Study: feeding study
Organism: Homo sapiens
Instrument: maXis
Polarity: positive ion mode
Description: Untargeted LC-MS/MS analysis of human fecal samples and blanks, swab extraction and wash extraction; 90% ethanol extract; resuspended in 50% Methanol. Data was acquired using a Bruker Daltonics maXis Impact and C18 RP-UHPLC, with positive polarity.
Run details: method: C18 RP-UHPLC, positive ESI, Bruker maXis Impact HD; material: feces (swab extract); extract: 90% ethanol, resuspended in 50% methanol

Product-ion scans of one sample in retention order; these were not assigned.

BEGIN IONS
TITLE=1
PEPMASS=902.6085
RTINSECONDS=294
73.033 5
80.060 6
87.050 13
89.065 46
102.074 22
113.067 4
117.099 7
124.089 29
131.079 9
133.095 100
134.098 6
146.103 19
155.109 17
159.112 4
168.118 8
175.108 8
177.124 48
178.127 4
190.133 3
199.139 7
221.153 12
265.182 4
END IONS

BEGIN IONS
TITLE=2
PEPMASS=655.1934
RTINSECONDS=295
73.033 14
80.060 17
87.049 15
89.065 68
90.069 3
102.074 42
111.079 4
113.067 3
117.099 6
124.089 39
131.079 7
133.095 100
134.098 6
146.103 18
155.109 13
168.118 3
175.108 4
177.124 34
178.127 3
221.153 6
END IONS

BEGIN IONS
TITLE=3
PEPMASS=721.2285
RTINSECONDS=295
73.032 12
80.059 13
87.049 15
89.064 58
102.073 34
111.079 3
113.066 4
117.097 7
124.087 38
131.077 7
133.093 100
134.097 7
146.102 18
155.107 14
168.116 5
175.106 5
177.122 40
178.125 4
199.136 4
221.150 7
END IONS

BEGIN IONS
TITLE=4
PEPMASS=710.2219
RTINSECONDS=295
73.032 13
80.059 13
87.049 14
89.064 59
90.068 3
102.073 36
111.079 3
113.066 4
117.097 6
124.087 38
131.077 7
133.093 100
134.096 7
146.102 19
155.108 14
159.110 3
168.116 5
175.106 5
177.122 40
178.125 4
199.136 3
221.151 7
END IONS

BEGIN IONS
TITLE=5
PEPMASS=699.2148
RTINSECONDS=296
73.032 12
80.059 14
87.049 14
89.064 60
90.068 3
102.073 36
111.079 3
113.066 4
115.082 3
117.097 6
124.087 39
131.077 7
133.093 100
134.096 7
146.102 19
155.107 13
168.116 5
175.106 5
177.122 38
178.125 3
199.136 3
221.151 6
END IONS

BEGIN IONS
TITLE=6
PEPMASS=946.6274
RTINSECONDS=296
73.032 4
80.059 6
87.049 13
89.064 46
102.073 20
113.066 5
117.097 8
124.087 27
131.077 9
133.093 100
134.097 7
146.102 18
155.107 16
159.110 4
168.116 9
175.106 9
177.122 48
178.126 4
190.130 4
199.136 7
221.151 14
265.180 5
END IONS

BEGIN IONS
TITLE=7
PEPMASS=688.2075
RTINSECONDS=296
73.032 14
80.059 16
87.049 16
89.064 63
90.068 5
102.073 38
111.079 5
113.066 4
117.097 6
124.087 42
131.077 8
133.093 100
134.096 7
146.102 20
155.107 14
168.116 5
175.106 5
177.122 35
221.151 6
END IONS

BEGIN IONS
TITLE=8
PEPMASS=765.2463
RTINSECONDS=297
73.031 11
80.058 11
87.047 15
89.063 57
102.071 32
111.077 3
113.064 4
115.080 3
117.096 7
124.085 37
131.075 7
133.091 100
134.095 6
146.100 21
155.105 15
159.108 3
168.114 6
175.104 6
177.119 40
178.123 4
199.133 4
221.148 8
END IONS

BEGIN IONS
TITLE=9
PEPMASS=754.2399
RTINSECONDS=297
73.031 10
80.058 12
87.047 14
89.063 56
102.071 33
113.064 4
115.080 3
117.095 6
124.085 38
131.075 7
133.091 100
134.095 7
146.100 21
155.105 15
159.108 3
168.114 6
175.103 6
177.119 41
178.123 3
199.133 4
221.147 8
END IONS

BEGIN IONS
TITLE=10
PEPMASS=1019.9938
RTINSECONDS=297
80.058 5
87.047 13
89.063 45
102.072 18
113.064 6
117.095 8
124.085 25
131.075 10
133.091 100
134.095 7
146.100 18
155.105 15
159.108 4
168.114 9
175.103 10
177.119 52
178.123 4
190.128 4
199.133 7
219.132 5
221.147 15
265.176 6
END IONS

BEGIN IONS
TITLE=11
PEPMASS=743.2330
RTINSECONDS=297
73.031 11
80.057 12
87.048 14
89.063 55
102.072 31
111.077 3
113.064 4
117.096 6
124.085 39
131.075 6
133.091 100
134.095 6
146.099 21
155.105 13
168.114 5
175.104 5
177.119 40
178.122 4
199.133 4
221.148 7
END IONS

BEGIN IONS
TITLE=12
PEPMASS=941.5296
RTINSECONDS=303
73.025 6
80.051 7
87.040 15
89.056 48
102.063 24
113.054 6
117.086 9
124.075 32
131.064 9
133.080 100
134.083 7
146.087 23
155.092 14
159.094 4
168.099 10
175.089 9
177.104 50
178.107 4
190.112 4
199.116 6
221.129 12
265.153 4
END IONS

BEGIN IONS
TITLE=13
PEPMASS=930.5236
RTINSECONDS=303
73.025 5
80.051 7
87.040 14
89.056 48
102.063 23
113.054 5
117.085 8
124.075 32
131.064 9
133.080 100
134.083 6
146.087 24
155.092 15
159.094 4
168.099 10
175.089 8
177.104 50
178.108 4
190.111 4
199.116 8
221.128 13
265.153 4
END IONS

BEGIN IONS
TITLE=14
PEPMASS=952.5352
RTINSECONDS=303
73.025 5
80.051 7
87.040 14
89.055 46
102.063 24
113.054 6
117.085 9
124.075 32
131.064 9
133.080 100
134.083 7
146.087 22
155.092 15
159.094 5
168.099 10
175.089 9
177.104 50
178.108 4
190.112 5
199.116 7
221.129 13
265.153 5
END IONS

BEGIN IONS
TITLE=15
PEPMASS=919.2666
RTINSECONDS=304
73.025 6
80.051 8
87.040 14
89.056 46
102.063 25
113.055 5
117.086 8
124.075 35
131.064 9
133.080 100
134.083 7
146.087 24
155.092 15
159.094 4
168.099 10
175.089 8
177.104 50
178.107 3
190.111 4
199.117 7
221.128 12
265.153 4
END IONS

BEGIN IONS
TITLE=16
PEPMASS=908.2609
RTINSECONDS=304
73.025 6
80.051 8
87.040 15
89.055 51
102.063 29
113.054 5
117.086 7
124.075 35
131.064 10
133.080 100
134.083 7
146.087 24
155.092 16
159.094 4
168.099 10
175.088 9
177.104 51
178.107 4
190.111 4
199.116 6
221.128 12
265.153 4
END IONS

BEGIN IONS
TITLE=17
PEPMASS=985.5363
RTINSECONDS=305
73.024 5
80.049 6
87.038 15
89.054 48
102.061 21
113.052 5
117.083 9
124.073 31
131.062 10
133.077 100
134.081 6
146.084 22
155.089 13
159.092 5
168.096 10
175.085 9
177.101 51
178.104 4
190.108 5
199.113 6
221.124 13
265.148 5
END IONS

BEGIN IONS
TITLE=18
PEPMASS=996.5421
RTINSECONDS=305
73.024 5
80.049 6
87.038 14
89.054 45
102.061 21
113.052 5
117.083 10
124.073 30
131.062 9
133.077 100
134.081 6
146.085 22
155.089 13
159.091 4
168.096 11
175.085 9
177.101 53
178.104 4
190.108 5
199.113 7
221.125 15
265.148 5
END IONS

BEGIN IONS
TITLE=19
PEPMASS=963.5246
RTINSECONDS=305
73.024 5
80.049 7
87.038 14
89.054 44
102.061 23
113.052 6
117.083 8
124.073 30
131.062 9
133.077 100
134.080 6
146.084 22
155.089 14
159.092 4
168.096 10
175.085 9
177.101 50
178.104 4
190.108 4
199.113 7
221.125 12
265.148 5
END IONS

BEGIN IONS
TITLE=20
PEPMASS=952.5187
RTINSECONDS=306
73.024 5
80.049 7
87.038 15
89.054 46
102.061 24
113.052 5
117.083 10
124.073 32
131.062 10
133.077 100
134.081 6
146.085 23
155.089 15
159.092 4
168.096 9
175.086 9
177.101 51
178.104 4
190.108 4
199.113 7
221.125 12
265.149 4
END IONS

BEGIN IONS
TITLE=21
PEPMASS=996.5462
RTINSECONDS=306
73.024 5
80.050 7
87.039 15
89.054 52
102.061 22
113.053 6
117.084 9
124.073 28
131.062 10
133.078 100
134.081 7
146.085 21
155.090 14
159.092 5
168.097 11
175.086 10
177.102 53
178.105 5
190.108 5
199.114 6
221.125 13
265.149 5
END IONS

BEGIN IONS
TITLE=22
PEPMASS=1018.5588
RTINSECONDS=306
73.024 5
80.050 6
87.039 14
89.054 44
102.061 19
113.053 6
117.084 10
124.073 28
131.062 10
133.078 100
134.082 7
146.085 21
155.090 13
159.093 5
168.097 9
175.086 10
177.102 52
190.109 6
199.114 6
219.110 5
221.125 14
265.150 6
END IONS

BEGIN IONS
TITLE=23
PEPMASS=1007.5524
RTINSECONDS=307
73.024 5
80.049 6
87.039 14
89.054 48
102.061 22
113.053 6
117.084 9
124.073 29
131.062 9
133.078 100
134.081 7
146.085 23
155.090 13
159.092 4
168.097 11
175.086 10
177.102 54
178.105 5
190.109 5
199.114 7
221.125 16
265.149 5
END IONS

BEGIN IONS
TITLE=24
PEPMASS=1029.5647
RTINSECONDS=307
80.049 6
87.039 14
89.054 44
102.061 19
113.053 6
117.084 9
124.073 25
131.062 9
133.078 100
134.081 6
146.085 22
155.090 12
159.093 5
166.080 5
168.097 10
175.086 10
177.101 51
190.109 5
199.113 7
219.110 4
221.126 15
265.149 6
END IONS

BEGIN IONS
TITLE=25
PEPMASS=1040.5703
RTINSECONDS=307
80.049 5
87.039 13
89.054 46
102.061 18
113.053 6
117.084 10
124.073 25
131.062 10
133.078 100
134.081 7
144.068 5
146.085 20
155.090 12
159.092 5
168.097 9
175.086 10
177.102 54
190.109 6
199.113 6
219.110 4
221.125 16
265.150 5
END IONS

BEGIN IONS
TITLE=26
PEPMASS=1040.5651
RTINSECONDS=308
73.024 5
87.039 14
89.054 50
102.061 19
113.052 8
117.083 9
124.073 28
131.062 10
133.077 100
134.081 6
144.068 6
146.084 20
155.089 12
159.091 5
166.079 5
168.097 10
175.085 10
177.101 56
178.104 5
188.091 5
199.113 6
221.124 16
END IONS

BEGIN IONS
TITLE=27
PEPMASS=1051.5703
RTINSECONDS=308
87.038 15
89.054 49
102.061 16
113.053 6
117.083 9
124.073 22
131.062 8
133.077 100
134.080 7
144.067 7
146.084 20
155.089 10
159.091 4
166.079 8
168.097 11
175.085 10
177.101 57
188.092 4
190.108 5
199.113 6
221.125 17
265.147 6
END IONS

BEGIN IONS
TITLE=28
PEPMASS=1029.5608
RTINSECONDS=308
80.049 5
87.038 13
89.054 49
102.061 17
113.052 6
117.083 11
124.072 25
131.062 11
133.077 100
134.081 5
144.068 6
146.085 16
155.089 11
166.079 9
168.096 10
175.085 10
177.101 54
178.104 4
188.091 6
190.107 5
199.114 5
221.125 17
END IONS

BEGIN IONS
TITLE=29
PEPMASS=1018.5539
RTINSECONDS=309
87.038 14
89.054 47
102.061 19
113.052 7
117.083 10
124.073 21
131.062 10
133.077 100
134.081 6
144.067 9
146.084 20
155.089 10
159.092 6
166.079 11
168.096 9
175.085 12
177.101 56
188.090 5
190.108 5
199.111 6
221.124 13
265.148 6
END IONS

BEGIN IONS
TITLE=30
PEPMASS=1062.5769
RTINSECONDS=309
80.049 6
87.038 16
89.054 52
102.061 15
113.052 5
117.084 10
124.073 19
131.062 10
133.077 100
134.080 6
144.068 10
146.084 17
155.089 9
159.092 6
166.079 9
168.096 10
175.085 11
177.101 57
188.092 11
210.103 6
221.124 16
265.147 7
END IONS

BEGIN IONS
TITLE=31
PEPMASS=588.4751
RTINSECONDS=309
73.025 30
80.051 21
87.040 19
89.056 77
90.059 4
102.063 42
111.068 4
113.054 4
115.070 4
117.085 5
124.075 40
131.064 6
133.080 100
134.083 6
144.070 4
146.087 18
155.093 8
159.095 4
168.100 5
175.089 4
177.105 37
221.129 6
END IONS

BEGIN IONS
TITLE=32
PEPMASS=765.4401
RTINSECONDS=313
73.026 9
80.052 12
87.041 13
89.057 55
102.065 27
113.056 6
117.087 8
124.077 34
131.066 9
133.082 100
134.085 6
144.072 14
146.090 18
155.095 16
166.085 11
168.103 8
175.091 6
177.107 49
188.098 7
210.110 7
221.132 16
301.146 8
END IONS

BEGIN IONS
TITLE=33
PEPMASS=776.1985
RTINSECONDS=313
73.026 11
80.052 8
87.041 17
89.057 52
102.065 27
117.088 5
124.077 42
131.066 9
133.082 100
134.085 6
144.073 14
146.089 26
155.095 15
166.085 15
168.101 7
175.092 11
177.107 52
180.097 9
188.098 9
210.110 7
221.133 11
303.162 5
END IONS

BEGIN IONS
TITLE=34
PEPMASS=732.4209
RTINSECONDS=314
73.026 15
80.052 12
87.041 14
89.057 61
102.065 35
111.070 4
113.056 5
115.072 4
117.087 6
124.077 40
131.066 6
133.082 100
134.086 7
144.073 7
146.090 20
155.095 10
166.085 7
168.103 7
175.091 7
177.107 42
188.098 4
221.132 9
END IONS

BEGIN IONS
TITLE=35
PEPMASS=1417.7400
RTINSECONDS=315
339.264 4
357.274 100
358.278 25
359.280 3
375.285 23
376.288 6
749.560 4
767.571 7
768.574 4
847.527 5
865.539 6
END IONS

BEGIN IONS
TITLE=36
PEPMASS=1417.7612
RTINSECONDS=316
339.268 5
357.280 100
358.283 26
359.286 4
375.290 23
376.293 6
749.573 4
767.583 8
768.586 3
847.538 4
865.549 5
END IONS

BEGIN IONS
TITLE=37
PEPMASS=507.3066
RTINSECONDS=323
89.058 26
95.084 34
105.068 34
107.083 28
109.099 35
119.083 45
121.099 38
133.084 40
133.098 43
145.099 31
147.115 50
149.130 27
159.114 50
161.130 73
175.145 57
177.161 36
187.146 34
189.161 100
201.161 66
203.177 26
205.155 75
215.175 28
END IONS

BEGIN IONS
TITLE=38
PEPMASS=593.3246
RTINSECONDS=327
124.074 7
133.083 3
180.099 100
181.102 11
303.166 50
304.169 9
343.161 11
344.167 8
468.242 7
END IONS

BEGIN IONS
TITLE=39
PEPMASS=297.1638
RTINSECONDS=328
91.053 10
95.083 16
106.063 22
109.064 12
110.059 23
123.078 36
124.062 11
125.080 38
126.088 24
131.070 91
134.093 16
136.071 14
154.073 32
159.115 15
164.067 17
166.083 100
180.099 93
181.103 18
237.104 11
271.141 22
285.155 13
295.111 12
END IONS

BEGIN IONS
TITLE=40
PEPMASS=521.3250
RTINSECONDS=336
89.058 55
95.085 66
107.084 48
109.100 53
119.084 42
121.100 62
133.098 65
135.116 69
147.115 43
149.130 47
159.116 49
161.131 61
173.130 43
175.146 47
189.161 42
201.163 44
203.177 66
215.177 51
217.192 44
229.193 87
327.159 90
423.358 100
END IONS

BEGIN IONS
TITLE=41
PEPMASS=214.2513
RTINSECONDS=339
71.082 4
79.053 4
80.057 5
93.070 5
95.085 9
97.065 12
109.063 5
123.080 13
137.094 5
153.089 4
214.251 100
END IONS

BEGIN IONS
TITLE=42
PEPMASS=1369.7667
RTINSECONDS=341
323.272 5
341.283 13
359.293 100
360.296 24
361.299 4
699.565 5
700.570 3
717.576 6
718.580 4
END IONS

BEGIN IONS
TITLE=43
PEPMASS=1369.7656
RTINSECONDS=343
323.271 7
341.283 12
359.293 100
360.295 22
361.303 3
699.568 7
700.571 3
717.579 7
718.578 4
END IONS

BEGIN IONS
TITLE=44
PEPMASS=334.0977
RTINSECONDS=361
105.034 44
106.038 3
149.060 100
150.064 10
160.991 7
179.003 6
197.012 7
215.025 5
END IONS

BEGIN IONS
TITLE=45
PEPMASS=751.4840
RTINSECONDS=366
89.061 2
98.984 14
123.044 3
123.080 2
124.081 2
133.087 5
137.057 2
166.091 2
173.021 33
174.024 2
177.111 3
195.101 2
209.081 2
299.141 2
337.106 2
381.355 11
382.357 4
399.365 12
400.371 5
679.466 10
680.468 4
751.486 100
END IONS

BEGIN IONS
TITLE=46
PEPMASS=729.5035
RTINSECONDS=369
89.060 19
102.068 7
103.076 12
117.091 15
123.042 18
123.082 10
124.081 11
131.071 100
133.086 14
137.058 12
166.091 8
175.133 7
177.114 12
179.068 7
181.085 13
188.105 9
193.087 9
197.080 16
207.102 8
369.193 8
415.194 12
727.408 9
END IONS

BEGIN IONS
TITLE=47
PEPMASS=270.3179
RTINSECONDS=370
93.070 1
97.066 2
102.128 2
107.084 1
109.066 2
111.044 1
121.101 3
123.079 5
133.107 1
137.101 2
139.007 2
139.078 2
151.078 1
157.019 2
157.102 2
165.066 1
167.106 2
184.209 2
186.223 28
187.227 3
195.104 1
270.318 100
END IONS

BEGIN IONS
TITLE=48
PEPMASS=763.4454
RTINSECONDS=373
89.060 16
98.985 30
123.042 16
124.081 9
133.087 14
137.059 8
144.077 6
166.090 9
173.022 100
177.113 13
179.107 6
197.079 6
223.099 6
237.113 10
255.127 7
393.356 12
411.368 41
412.370 11
429.380 7
606.417 15
624.430 9
761.421 6
END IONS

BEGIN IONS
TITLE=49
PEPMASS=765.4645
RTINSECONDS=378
89.061 6
97.067 4
98.985 36
123.042 5
123.081 5
124.082 3
133.088 4
159.117 7
173.023 100
177.119 3
209.081 3
213.170 3
221.118 4
395.374 30
396.375 13
413.384 45
414.386 18
431.393 4
606.428 5
624.435 5
763.420 4
765.454 5
END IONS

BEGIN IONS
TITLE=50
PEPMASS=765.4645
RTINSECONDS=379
97.065 3
98.985 38
123.043 3
123.081 4
124.083 4
133.088 6
173.023 100
174.026 5
177.119 4
209.080 3
211.095 3
255.127 3
255.216 3
395.373 31
396.376 5
411.366 4
413.383 36
414.389 12
765.454 4
END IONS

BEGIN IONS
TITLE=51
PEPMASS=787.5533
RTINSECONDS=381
89.061 8
117.092 7
123.043 13
123.081 7
131.072 100
132.075 9
133.087 14
137.060 14
144.080 9
175.133 11
177.114 7
181.087 13
188.104 7
189.114 20
195.104 11
197.080 9
209.080 7
221.134 7
237.113 10
255.126 10
615.434 8
785.429 7
END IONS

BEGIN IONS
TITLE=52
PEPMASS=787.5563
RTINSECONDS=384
87.046 15
89.061 18
103.076 32
113.060 14
123.043 28
123.082 17
131.072 100
133.088 21
137.059 14
165.095 15
177.116 15
181.086 30
195.102 14
209.084 16
211.098 19
239.090 16
253.147 17
255.124 19
271.122 16
295.155 21
443.232 14
785.403 22
END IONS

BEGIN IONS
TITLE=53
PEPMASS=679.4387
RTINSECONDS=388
89.061 6
99.048 4
102.067 3
123.043 7
123.084 4
133.090 9
137.060 4
144.079 5
166.094 3
177.116 5
197.083 5
209.083 4
211.099 4
223.098 6
267.127 4
337.114 6
337.166 6
339.146 6
365.143 11
621.431 3
677.351 4
679.437 100
END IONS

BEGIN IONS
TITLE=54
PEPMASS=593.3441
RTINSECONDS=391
180.105 35
181.109 5
301.161 100
302.163 20
591.415 5
END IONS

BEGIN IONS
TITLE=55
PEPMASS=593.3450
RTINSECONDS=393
180.105 33
181.108 4
301.161 100
302.164 20
303.174 8
466.243 8
467.247 4
591.417 4
END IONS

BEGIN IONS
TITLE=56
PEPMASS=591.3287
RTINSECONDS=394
180.105 39
181.108 4
299.145 5
301.161 100
302.163 20
303.175 17
304.179 4
365.143 3
466.243 16
467.246 5
END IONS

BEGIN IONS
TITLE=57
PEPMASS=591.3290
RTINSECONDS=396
180.105 32
181.109 4
299.145 4
301.161 100
302.164 18
303.175 12
365.144 5
466.243 12
467.246 4
END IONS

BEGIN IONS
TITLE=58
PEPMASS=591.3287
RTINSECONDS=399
180.105 36
181.109 4
299.146 5
301.161 100
302.164 18
303.175 16
304.178 3
365.143 3
466.243 13
467.246 4
END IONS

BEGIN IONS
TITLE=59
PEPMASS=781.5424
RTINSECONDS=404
89.060 2
97.068 2
123.044 3
123.082 4
133.088 4
144.079 2
195.104 2
197.084 3
221.116 2
221.144 2
237.114 2
253.113 2
253.148 2
255.123 2
365.142 3
409.193 2
425.221 2
437.214 2
439.216 2
779.463 2
779.959 2
781.543 100
END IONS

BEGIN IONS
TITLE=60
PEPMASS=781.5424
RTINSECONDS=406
97.066 1
99.045 2
115.077 2
123.043 4
123.081 2
133.087 2
165.092 2
177.113 2
179.108 2
181.085 3
195.102 2
197.081 2
209.084 2
221.118 1
235.137 1
237.114 2
255.125 2
295.157 1
403.198 2
423.209 2
779.472 2
781.542 100
END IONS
